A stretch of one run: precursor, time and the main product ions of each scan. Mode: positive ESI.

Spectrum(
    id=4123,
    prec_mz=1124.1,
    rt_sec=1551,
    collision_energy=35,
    peak_list=[(721.7, 100), (892.1, 37)]
)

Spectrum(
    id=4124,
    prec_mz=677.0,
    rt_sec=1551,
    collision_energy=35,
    peak_list=[(485.5, 100), (628.8, 96)]
)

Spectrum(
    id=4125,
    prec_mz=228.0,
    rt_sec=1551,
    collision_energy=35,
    peak_list=[(115.8, 3), (121.2, 8), (136.0, 5), (139.9, 4), (157.3, 7), (170.3, 2), (186.9, 100), (204.7, 4), (209.4, 18), (210.0, 18), (211.0, 3)]
)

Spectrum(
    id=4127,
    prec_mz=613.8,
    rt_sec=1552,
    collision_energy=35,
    peak_list=[(462.6, 15), (473.2, 18), (494.7, 37), (540.0, 47), (567.8, 36), (575.6, 9), (595.3, 100), (605.3, 28)]
)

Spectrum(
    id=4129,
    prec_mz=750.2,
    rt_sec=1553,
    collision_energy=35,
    peak_list=[(357.6, 100)]
)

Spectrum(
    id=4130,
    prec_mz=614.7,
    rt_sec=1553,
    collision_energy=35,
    peak_list=[(247.4, 100)]
)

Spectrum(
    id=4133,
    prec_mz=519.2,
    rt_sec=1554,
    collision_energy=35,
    peak_list=[(211.3, 18), (283.6, 30), (501.2, 39), (511.0, 100)]
)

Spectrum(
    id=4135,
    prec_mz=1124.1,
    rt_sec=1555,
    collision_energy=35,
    peak_list=[(879.2, 100)]
)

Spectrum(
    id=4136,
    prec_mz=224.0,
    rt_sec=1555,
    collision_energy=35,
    peak_list=[(140.0, 5), (175.3, 3), (178.2, 2), (180.1, 5), (183.0, 100), (193.0, 5), (196.1, 2), (199.2, 8), (204.1, 2), (206.4, 10), (207.0, 60), (208.1, 18)]
)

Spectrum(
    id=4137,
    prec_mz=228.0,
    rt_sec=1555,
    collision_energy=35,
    peak_list=[(187.0, 100), (205.0, 2), (210.0, 9)]
)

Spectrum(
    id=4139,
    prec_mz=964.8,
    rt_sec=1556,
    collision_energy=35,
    peak_list=[(806.0, 100)]
)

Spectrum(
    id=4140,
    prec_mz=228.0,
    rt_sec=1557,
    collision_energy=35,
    peak_list=[(125.3, 5), (186.9, 100), (210.3, 20)]
)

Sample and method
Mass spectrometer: LTQ-FT (Thermo Fisher Scientific)
This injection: blank or medium control
Study: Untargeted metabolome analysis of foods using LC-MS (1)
